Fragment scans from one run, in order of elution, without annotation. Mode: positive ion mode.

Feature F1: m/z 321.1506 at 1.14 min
Dominant, 50-100%: 321.151
Major, 15-50%: 125.101; 280.176; 309.060
Minor, 4-15%: 85.026; 109.066; 141.090; 155.087; 165.114; 177.113; 185.070; 185.131; 191.068; 206.093; 209.053; 223.056; 236.086; 241.036; 242.090; 277.093; 302.157; 303.143; 304.140; 319.130; 319.160

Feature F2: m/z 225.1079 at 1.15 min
Dominant, 50-100%: 225.109
Minor, 4-15%: 98.068; 98.973; 99.080; 108.045; 111.046; 111.077; 134.036; 134.059; 138.092; 144.060; 147.018; 149.097; 153.004; 155.076; 157.979; 161.104; 163.037; 165.128; 166.099; 170.115; 183.100; 193.039; 207.060; 207.131; 209.086; 209.115; 223.131

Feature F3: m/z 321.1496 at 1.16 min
Dominant, 50-100%: 303.115; 303.138; 319.136
Major, 15-50%: 113.014; 127.023; 151.038; 183.092; 187.000; 190.070; 199.028; 232.088; 233.076; 238.067; 241.073; 242.097; 245.017; 259.038; 259.086; 261.073; 275.053; 277.035; 280.173; 301.118; 302.105; 317.052; 317.148; 319.097; 319.193

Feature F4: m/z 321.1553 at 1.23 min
Dominant, 50-100%: 303.142
Major, 15-50%: 87.043; 121.041; 150.057; 152.060; 169.017; 175.040; 183.106; 193.067; 197.048; 199.061; 207.055; 210.113; 211.066; 229.036; 231.077; 233.077; 236.084; 242.120; 253.056; 260.093; 261.029; 265.088; 274.067; 280.172; 288.099; 291.047; 319.128

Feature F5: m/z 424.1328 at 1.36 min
Dominant, 50-100%: 223.093; 291.086
Major, 15-50%: 123.045; 139.038; 225.109
Minor, 4-15%: 140.043; 147.043; 165.052; 199.064; 207.062; 224.096; 226.113; 292.092
Trace, 0-4%: 111.078; 123.026; 163.081; 164.072; 177.060; 205.084; 215.081; 223.055; 228.095; 230.114; 249.042; 278.103; 295.097; 312.071; 323.065

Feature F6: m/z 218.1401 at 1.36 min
Dominant, 50-100%: 183.100
Major, 15-50%: 99.045; 184.106
Minor, 4-15%: 97.066; 127.076; 132.959; 139.083; 141.085; 153.091; 165.090; 187.045; 194.999; 201.113
Trace, 0-4%: 79.055; 85.066; 94.045; 101.059; 119.086; 123.078; 136.928; 147.090; 152.087; 157.016; 177.030; 181.085; 182.812; 189.040; 201.079

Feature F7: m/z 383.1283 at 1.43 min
Dominant, 50-100%: 223.097; 383.131
Minor, 4-15%: 95.056; 135.035; 151.035; 154.998; 183.103; 189.054; 195.027; 199.008; 220.062; 239.061; 251.061; 258.929; 291.087; 294.996; 303.069; 321.097; 337.087; 347.158; 349.088; 352.112
Trace, 0-4%: 221.070; 230.945; 236.051; 253.089

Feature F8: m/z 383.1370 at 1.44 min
Dominant, 50-100%: 383.132
Major, 15-50%: 183.096; 220.072; 221.077; 223.096; 224.099
Minor, 4-15%: 130.054; 143.109; 171.092; 173.093; 182.048; 188.006; 194.931; 203.054; 205.037; 213.135; 219.027; 219.066; 235.083; 273.041; 273.109; 288.108; 299.097; 322.161; 345.109; 346.066; 369.225; 381.155

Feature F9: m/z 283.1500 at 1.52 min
Dominant, 50-100%: 283.152
Minor, 4-15%: 95.042; 99.046; 127.076; 134.902; 143.073; 155.101; 161.083; 176.071; 181.088; 183.061; 190.066; 193.088; 202.103; 202.963; 203.048; 205.049; 206.096; 215.099; 219.018; 220.018; 221.043; 223.097; 224.078; 224.161; 240.934; 268.147; 277.057

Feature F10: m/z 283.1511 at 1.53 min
Dominant, 50-100%: 283.154
Minor, 4-15%: 84.041; 87.049; 89.057; 113.961; 115.059; 131.085; 134.089; 139.010; 169.044; 177.108; 179.069; 194.975; 195.127; 196.145; 209.107; 212.065; 226.054; 230.034; 231.105; 235.235; 236.066; 244.050; 248.086; 257.074; 264.122; 265.083; 266.923

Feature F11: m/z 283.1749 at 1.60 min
Dominant, 50-100%: 89.058; 133.086; 283.171
Major, 15-50%: 177.113; 195.122
Minor, 4-15%: 134.090; 170.984; 178.115; 197.108; 239.146; 265.138
Trace, 0-4%: 89.037; 101.056; 122.100; 151.094; 153.094; 155.016; 165.069; 176.078; 176.115; 181.051; 221.135; 225.070; 253.110; 259.083; 261.071; 264.936; 271.756

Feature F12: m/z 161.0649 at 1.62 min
Dominant, 50-100%: 161.064
Major, 15-50%: 139.051
Minor, 4-15%: 97.064; 100.992; 104.030; 111.949; 113.966; 126.047; 145.018; 145.072; 147.044; 148.055
Trace, 0-4%: 114.955; 115.045; 151.058

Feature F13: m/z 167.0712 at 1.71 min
Dominant, 50-100%: 84.959; 93.031; 141.054; 167.070
Major, 15-50%: 92.057; 109.027; 109.064; 111.037; 111.082; 123.046; 123.084; 125.054; 126.030; 136.046; 139.071; 141.090; 148.043; 151.012; 151.038; 154.940
Minor, 4-15%: 80.024; 82.980; 131.916; 152.034

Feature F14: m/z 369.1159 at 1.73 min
Dominant, 50-100%: 321.124; 369.119
Major, 15-50%: 233.072; 367.096; 367.137; 367.202
Minor, 4-15%: 89.058; 97.026; 113.060; 137.058; 145.011; 153.062; 189.044; 199.042; 203.033; 213.036; 213.148; 230.091; 239.842; 243.104; 251.074; 256.039; 273.111; 278.976; 303.127; 315.203; 322.132; 367.169

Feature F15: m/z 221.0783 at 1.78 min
Dominant, 50-100%: 221.080
Minor, 4-15%: 105.060; 109.060; 131.084; 137.057; 138.102; 141.053; 147.004; 151.112; 154.067; 159.019; 160.990; 167.075; 171.039; 175.072; 180.041; 183.074; 185.117; 187.090; 189.050; 194.057; 201.989; 202.146; 203.051; 203.130; 204.041

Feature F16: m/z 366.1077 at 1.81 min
Dominant, 50-100%: 185.082
Major, 15-50%: 153.057; 221.079; 324.198; 347.165
Minor, 4-15%: 99.041; 103.036; 125.057; 131.073; 154.067; 157.038; 160.075; 164.105; 196.053; 209.141; 219.025; 230.041; 233.122; 238.133; 271.981; 280.083; 281.147; 294.082; 297.079; 305.069; 308.121; 326.195; 347.131

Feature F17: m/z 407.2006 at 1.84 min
Dominant, 50-100%: 347.169
Major, 15-50%: 348.170
Minor, 4-15%: 125.061; 151.038; 209.075; 213.075; 349.171; 407.196
Trace, 0-4%: 109.014; 121.066; 135.044; 137.061; 153.043; 165.011; 175.044; 225.146; 240.062; 261.131; 265.067; 271.027; 304.074; 310.054; 313.129; 347.293; 366.103; 369.114; 385.112; 405.175

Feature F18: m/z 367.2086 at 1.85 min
Dominant, 50-100%: 324.200; 365.178
Major, 15-50%: 153.055; 185.081; 325.203; 347.167; 349.173; 367.205
Minor, 4-15%: 153.104; 167.070; 172.106; 183.096; 185.129; 206.059; 214.102; 219.114; 226.079; 226.112; 241.955; 245.142; 254.021; 288.051; 293.123; 313.045; 321.125; 348.175; 350.179; 365.076

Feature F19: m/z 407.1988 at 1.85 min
Dominant, 50-100%: 347.169
Major, 15-50%: 348.170
Minor, 4-15%: 209.079; 213.073; 407.197
Trace, 0-4%: 119.049; 121.040; 133.097; 147.042; 151.039; 154.061; 165.052; 171.050; 172.064; 177.052; 179.092; 183.063; 195.066; 207.134; 225.145; 244.059; 290.923; 306.108; 333.143; 349.185; 373.135; 375.179; 405.220

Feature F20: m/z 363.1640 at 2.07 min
Dominant, 50-100%: 363.162
Minor, 4-15%: 305.157
Trace, 0-4%: 116.064; 123.037; 151.078; 159.093; 165.052; 181.048; 185.117; 192.077; 197.057; 203.137; 225.089; 243.124; 246.076; 253.081; 263.102; 265.180; 267.029; 269.110; 271.065; 301.013; 303.135; 303.174; 318.021; 330.127; 352.144; 361.216

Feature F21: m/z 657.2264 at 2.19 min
Dominant, 50-100%: 271.033
Major, 15-50%: 156.011
Minor, 4-15%: 272.037; 273.029
Trace, 0-4%: 83.046; 99.043; 108.046; 116.030; 125.057; 145.065; 157.017; 193.123; 203.109; 207.137; 208.142; 225.147; 229.125; 269.137; 277.161; 331.192; 385.151; 385.227; 409.178; 414.757; 498.000; 537.665; 549.335; 646.536

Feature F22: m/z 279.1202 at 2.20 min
Dominant, 50-100%: 279.122
Minor, 4-15%: 123.083; 144.051; 151.070; 243.119
Trace, 0-4%: 87.044; 98.974; 133.068; 136.073; 140.065; 146.051; 149.100; 152.056; 162.124; 168.115; 191.109; 193.048; 194.134; 205.090; 216.125; 232.132; 240.072; 251.104; 259.848; 260.092; 260.132; 265.140; 271.084

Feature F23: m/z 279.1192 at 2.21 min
Dominant, 50-100%: 279.121
Minor, 4-15%: 85.028; 86.097; 121.073; 127.040; 135.040; 136.059; 141.092; 151.042; 159.104; 174.100; 183.099; 191.111; 193.040; 197.055; 197.107; 199.083; 201.024; 201.081; 203.070; 205.051; 211.043; 215.085; 233.161; 235.077; 236.122; 261.169; 268.078

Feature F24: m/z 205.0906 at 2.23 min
Dominant, 50-100%: 205.091
Major, 15-50%: 183.078
Minor, 4-15%: 145.017; 161.065; 163.024; 187.100; 189.040; 194.088
Trace, 0-4%: 97.065; 98.093; 101.091; 117.064; 121.099; 122.056; 135.084; 147.067; 149.089; 151.036; 152.060; 155.035; 161.099; 161.136; 164.056; 165.112; 168.101; 174.069; 174.097; 182.080

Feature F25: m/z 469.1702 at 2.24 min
Dominant, 50-100%: 469.168
Major, 15-50%: 155.069; 167.068; 181.052; 209.081; 234.088; 243.089; 259.079; 287.152; 467.247
Minor, 4-15%: 125.057; 180.068; 191.069; 193.050; 195.075; 195.101; 232.068; 233.069; 243.066; 244.080; 246.084; 267.087; 269.128; 275.090; 281.139; 405.147; 441.173; 467.171

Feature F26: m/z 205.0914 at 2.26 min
Dominant, 50-100%: 205.090
Major, 15-50%: 183.077
Minor, 4-15%: 139.052; 161.066; 189.040
Trace, 0-4%: 81.069; 99.046; 109.067; 119.082; 122.074; 123.084; 125.098; 135.048; 138.102; 145.008; 149.063; 149.094; 152.063; 156.137; 157.017; 176.191; 181.033; 182.071; 182.229; 187.092; 192.051

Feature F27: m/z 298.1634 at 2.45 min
Dominant, 50-100%: 298.164
Minor, 4-15%: 92.048; 113.066; 116.032; 132.057; 137.134; 139.085; 142.092; 143.091; 145.052; 149.060; 153.097; 154.126; 156.013; 159.095; 169.087; 179.085; 181.113; 184.006; 191.061; 207.104; 209.109; 210.130; 236.179; 250.176; 269.087; 279.175; 280.166

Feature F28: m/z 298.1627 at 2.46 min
Dominant, 50-100%: 298.164
Major, 15-50%: 193.138; 279.133
Minor, 4-15%: 81.069; 102.082; 103.100; 116.026; 126.063; 134.068; 137.058; 145.106; 159.113; 166.048; 173.084; 184.008; 192.074; 194.047; 194.151; 202.112; 208.999; 213.076; 216.127; 222.119; 248.079; 273.106; 281.080; 285.014; 296.125

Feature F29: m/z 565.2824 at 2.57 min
Dominant, 50-100%: 565.284
Major, 15-50%: 563.136
Minor, 4-15%: 181.050; 321.134; 323.145
Trace, 0-4%: 165.105; 191.114; 198.144; 199.077; 219.096; 221.042; 265.104; 267.158; 279.105; 292.167; 294.146; 305.134; 309.164; 325.173; 343.097; 351.176; 365.087; 383.154; 404.145; 456.150; 515.194; 547.312; 562.337

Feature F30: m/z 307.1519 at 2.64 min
Dominant, 50-100%: 307.153
Major, 15-50%: 305.133
Minor, 4-15%: 109.059; 121.059; 123.006; 134.073; 135.120; 147.121; 159.079; 160.067; 161.063; 163.109; 166.089; 188.152; 189.095; 190.122; 207.063; 218.125; 229.109; 229.160; 231.133; 232.150; 238.167; 257.040; 266.127; 268.043; 289.124; 290.089

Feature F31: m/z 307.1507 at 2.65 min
Dominant, 50-100%: 307.154
Major, 15-50%: 196.081
Minor, 4-15%: 79.054; 85.061; 121.038; 121.106; 123.076; 127.069; 136.063; 141.088; 157.082; 163.079; 167.070; 179.102; 181.052; 181.108; 198.050; 236.171; 247.159; 257.038; 264.122; 266.988; 267.035; 277.038; 277.129; 278.099; 290.186; 305.136

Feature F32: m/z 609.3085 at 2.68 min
Dominant, 50-100%: 609.308
Trace, 0-4%: 137.095; 151.077; 177.056; 181.050; 202.123; 267.156; 279.100; 285.126; 307.151; 311.124; 323.148; 326.164; 329.216; 330.171; 351.157; 353.193; 367.173; 367.217; 369.220; 381.069; 465.106; 482.679; 591.267; 606.375; 607.191; 607.230; 607.310

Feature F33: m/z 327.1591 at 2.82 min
Dominant, 50-100%: 137.058; 163.075; 327.161
Major, 15-50%: 133.064; 151.074; 295.135; 325.195
Minor, 4-15%: 89.059; 103.054; 105.070; 121.062; 122.035; 125.096; 127.073; 131.049; 133.087; 135.080; 138.060; 145.069; 175.067; 181.052; 185.050; 189.090; 225.114; 235.110; 267.143; 289.187; 296.139

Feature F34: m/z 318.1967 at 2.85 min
Dominant, 50-100%: 89.059; 133.084
Major, 15-50%: 102.067; 146.093; 155.098; 167.036; 177.110
Minor, 4-15%: 80.054; 87.043; 99.046; 103.074; 124.081; 134.097; 147.045; 161.096; 168.039; 168.106; 171.086; 199.123; 205.108; 211.078; 221.137; 231.057; 239.154; 283.158; 284.159; 296.187; 299.125

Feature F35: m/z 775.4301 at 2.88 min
Dominant, 50-100%: 775.429
Trace, 0-4%: 89.061; 133.088; 177.110; 221.134; 270.076; 395.205; 497.193; 713.390; 754.452; 755.469; 762.277; 771.477; 772.484; 773.404

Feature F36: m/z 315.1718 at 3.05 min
Dominant, 50-100%: 107.048; 133.064
Minor, 4-15%: 105.069; 108.052; 121.064; 134.068; 149.061; 177.091; 191.107; 297.148
Trace, 0-4%: 89.059; 105.031; 123.082; 131.047; 139.075; 141.095; 151.035; 153.089; 160.991; 165.090; 192.105; 199.070; 229.049; 262.149; 279.140; 297.182; 298.155; 313.168

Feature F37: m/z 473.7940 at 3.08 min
Dominant, 50-100%: 89.059; 133.085
Major, 15-50%: 177.111; 415.231; 465.279
Minor, 4-15%: 87.043; 101.059; 124.081; 131.069; 139.086; 155.098; 175.095; 195.124; 223.144; 236.139; 239.148; 302.188; 305.159; 393.208; 405.212; 419.220; 437.235; 438.255; 449.244; 465.783; 471.268; 472.230; 473.793

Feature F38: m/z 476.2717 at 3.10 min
Dominant, 50-100%: 89.059; 133.086; 177.112
Major, 15-50%: 371.224; 437.234; 465.287
Minor, 4-15%: 90.064; 145.085; 166.092; 171.044; 189.111; 194.103; 195.122; 201.109; 210.115; 214.127; 221.131; 233.086; 256.059; 269.140; 291.163; 305.160; 349.185; 393.214; 415.231; 419.226; 449.227; 476.267

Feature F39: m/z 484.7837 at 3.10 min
Dominant, 50-100%: 89.059; 133.085; 177.111; 476.271
Major, 15-50%: 101.058; 171.061; 181.096; 187.093; 231.124; 239.141; 247.133; 275.148; 305.159; 313.172; 379.213; 405.212; 437.241; 465.289; 465.782; 469.266; 476.769; 481.257; 482.246; 483.222; 483.256
Minor, 4-15%: 216.114; 319.168; 449.239

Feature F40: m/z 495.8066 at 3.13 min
Dominant, 50-100%: 89.058; 151.040
Major, 15-50%: 133.085; 177.111; 185.081; 313.091; 393.211; 487.299
Minor, 4-15%: 87.043; 134.088; 152.044; 153.057; 169.047; 188.103; 214.128; 221.139; 261.125; 265.160; 269.144; 295.081; 349.185; 405.212; 415.256; 437.237; 493.150; 493.241; 493.268; 494.215

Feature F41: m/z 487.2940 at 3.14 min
Dominant, 50-100%: 89.059; 133.086; 177.112
Major, 15-50%: 221.136
Minor, 4-15%: 87.042; 99.041; 101.059; 131.072; 134.091; 139.086; 145.087; 152.096; 155.100; 161.095; 175.098; 183.110; 195.123; 199.123; 236.145; 239.149; 258.159; 277.164; 283.177; 302.185; 327.198; 415.260; 459.282; 484.752

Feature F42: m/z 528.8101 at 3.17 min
Dominant, 50-100%: 89.058; 133.085; 181.051; 520.297; 520.801
Major, 15-50%: 177.112; 185.079; 221.141; 267.125; 275.149; 301.097; 343.104; 349.186; 393.209; 437.238; 476.268; 481.262; 493.264; 509.301; 517.830; 518.324; 525.294; 526.305; 527.248
Minor, 4-15%: 155.067; 186.088; 210.118; 521.807

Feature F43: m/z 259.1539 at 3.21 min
Dominant, 50-100%: 259.152
Major, 15-50%: 215.127; 225.150
Minor, 4-15%: 79.053; 81.066; 89.055; 99.043; 117.055; 117.077; 120.081; 123.063; 145.098; 146.045; 153.093; 165.098; 189.070; 193.082; 196.170; 197.119; 202.057; 211.063; 213.008; 216.135; 222.157; 231.092; 244.036; 249.156
Trace, 0-4%: 107.073

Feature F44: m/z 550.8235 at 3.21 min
Dominant, 50-100%: 89.059; 133.087; 177.112; 542.311; 542.812
Major, 15-50%: 175.096; 291.160; 305.157; 335.187; 393.213; 437.237; 489.274; 531.319; 531.822; 539.835; 540.332; 543.316; 549.195; 549.249; 549.291
Minor, 4-15%: 101.059; 131.073; 134.089; 482.273; 493.270; 520.303; 525.289; 548.211

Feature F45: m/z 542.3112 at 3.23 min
Dominant, 50-100%: 89.058; 133.084; 177.113; 542.304
Major, 15-50%: 124.081; 151.072; 236.141; 280.167; 284.178; 291.160; 309.196; 313.092; 415.250; 437.234; 525.274; 528.286; 531.321; 531.820; 539.279; 540.285; 540.320
Minor, 4-15%: 161.056; 179.113; 184.069; 393.208; 481.255; 518.828; 537.285

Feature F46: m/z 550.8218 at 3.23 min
Dominant, 50-100%: 89.059; 133.085; 177.112; 542.308
Major, 15-50%: 189.042; 261.130; 349.184; 351.215; 489.267; 525.287; 531.319; 531.820; 539.830; 540.337; 542.814; 548.283; 549.190; 549.267
Minor, 4-15%: 184.070; 215.122; 239.149; 247.095; 258.161; 289.102; 453.229; 487.288; 543.312; 548.237

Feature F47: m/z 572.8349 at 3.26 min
Dominant, 50-100%: 89.059; 133.084; 564.323; 564.826
Major, 15-50%: 177.114; 557.316; 561.843; 562.347; 565.328; 569.326; 569.810; 570.300
Minor, 4-15%: 167.067; 181.056; 184.074; 327.121; 345.132; 349.195; 391.184; 437.230; 525.275; 537.288; 542.316; 553.326; 553.830; 570.272; 571.261; 571.298

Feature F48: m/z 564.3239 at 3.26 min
Dominant, 50-100%: 89.060; 133.084
Major, 15-50%: 131.072; 177.111; 376.738; 393.208; 437.226; 553.327; 564.321
Minor, 4-15%: 87.042; 135.079; 151.045; 181.089; 193.047; 205.048; 207.061; 221.138; 279.082; 291.164; 335.184; 349.177; 361.165; 411.229; 415.252; 481.282; 509.306; 524.365; 537.283

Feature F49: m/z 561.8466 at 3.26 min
Dominant, 50-100%: 89.058; 133.085
Major, 15-50%: 177.113; 181.048; 184.072; 207.999; 211.130; 481.269; 559.276; 560.260; 561.839
Minor, 4-15%: 124.079; 145.087; 189.122; 236.092; 239.149; 251.126; 289.175; 295.149; 305.130; 330.234; 465.525; 503.293; 511.303; 537.292; 553.820; 558.283; 559.200

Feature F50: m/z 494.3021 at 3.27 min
Dominant, 50-100%: 89.059; 133.085; 177.111
Major, 15-50%: 102.066; 124.085; 155.100; 199.127; 221.136; 491.264; 492.258
Minor, 4-15%: 80.054; 111.070; 141.090; 145.081; 146.094; 151.085; 159.099; 166.093; 168.106; 175.097; 190.120; 201.113; 286.138; 305.143; 357.110; 381.192; 401.119; 491.813

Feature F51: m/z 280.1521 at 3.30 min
Dominant, 50-100%: 262.142; 280.153
Major, 15-50%: 107.049; 147.080; 163.076; 199.109; 232.172; 263.140
Minor, 4-15%: 109.066; 133.063; 141.095; 145.066; 151.051; 151.111; 152.055; 153.051; 155.099; 166.125; 167.074; 171.098; 173.049; 182.111; 199.081; 201.159; 202.106; 211.068; 245.150; 263.169
